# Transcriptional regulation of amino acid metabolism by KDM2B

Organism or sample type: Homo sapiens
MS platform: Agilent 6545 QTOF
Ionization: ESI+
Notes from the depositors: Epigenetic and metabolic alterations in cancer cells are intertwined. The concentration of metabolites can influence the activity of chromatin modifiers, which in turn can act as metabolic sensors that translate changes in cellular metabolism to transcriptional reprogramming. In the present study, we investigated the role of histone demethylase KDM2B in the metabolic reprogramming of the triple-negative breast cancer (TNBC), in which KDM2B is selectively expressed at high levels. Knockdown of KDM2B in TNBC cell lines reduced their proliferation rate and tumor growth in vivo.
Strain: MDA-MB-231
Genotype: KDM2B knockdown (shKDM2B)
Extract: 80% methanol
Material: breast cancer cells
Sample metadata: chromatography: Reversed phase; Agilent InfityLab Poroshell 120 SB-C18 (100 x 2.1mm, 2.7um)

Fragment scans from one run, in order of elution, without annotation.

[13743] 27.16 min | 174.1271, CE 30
72.938;71 88.022;1000 90.948;37 98.984;33 113.964;137 116.967;46 130.033;889 130.982;40 141.959;80 144.998;30 159.013;345 160.014;109 161.008;40 174.127;508

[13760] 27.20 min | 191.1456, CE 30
57.071;830 59.050;346 89.941;154 93.037;685 95.017;176 105.935;277 113.964;135 117.074;176 123.946;116 127.957;135 128.951;1000 135.083;518 145.967;338 146.962;375 149.961;281 159.945;203 163.978;135 177.956;382

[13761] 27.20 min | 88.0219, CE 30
56.051;34 70.066;1000 72.999;76

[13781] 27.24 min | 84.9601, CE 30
56.050;1000 57.034;57 67.055;31 68.025;31 71.952;106

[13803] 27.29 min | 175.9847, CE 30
88.022;1000 89.025;36 114.957;79 115.964;38 117.980;63 130.032;883 131.036;52

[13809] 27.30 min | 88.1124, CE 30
56.050;37 70.066;1000 72.999;80

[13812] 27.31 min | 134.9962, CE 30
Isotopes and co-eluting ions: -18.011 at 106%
84.960;567 90.018;241 90.949;204 91.055;599 91.942;220 94.041;234 107.050;1000 130.056;194

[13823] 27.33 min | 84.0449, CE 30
55.055;14 56.050;186 56.965;6 71.952;8 84.045;1000

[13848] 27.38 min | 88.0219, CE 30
56.051;31 70.066;1000 72.999;76

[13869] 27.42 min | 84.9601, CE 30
56.051;1000 56.966;93 68.025;44 71.952;93 84.960;268

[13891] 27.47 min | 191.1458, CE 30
57.071;736 59.050;367 75.027;145 89.941;143 93.037;554 95.017;210 105.935;247 117.074;194 117.935;140 128.951;1000 135.085;419 145.966;305 146.962;303 149.961;211 159.947;152 163.978;180 177.131;152 177.957;353

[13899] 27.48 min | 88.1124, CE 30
56.051;39 70.066;1000 72.045;41 72.999;71
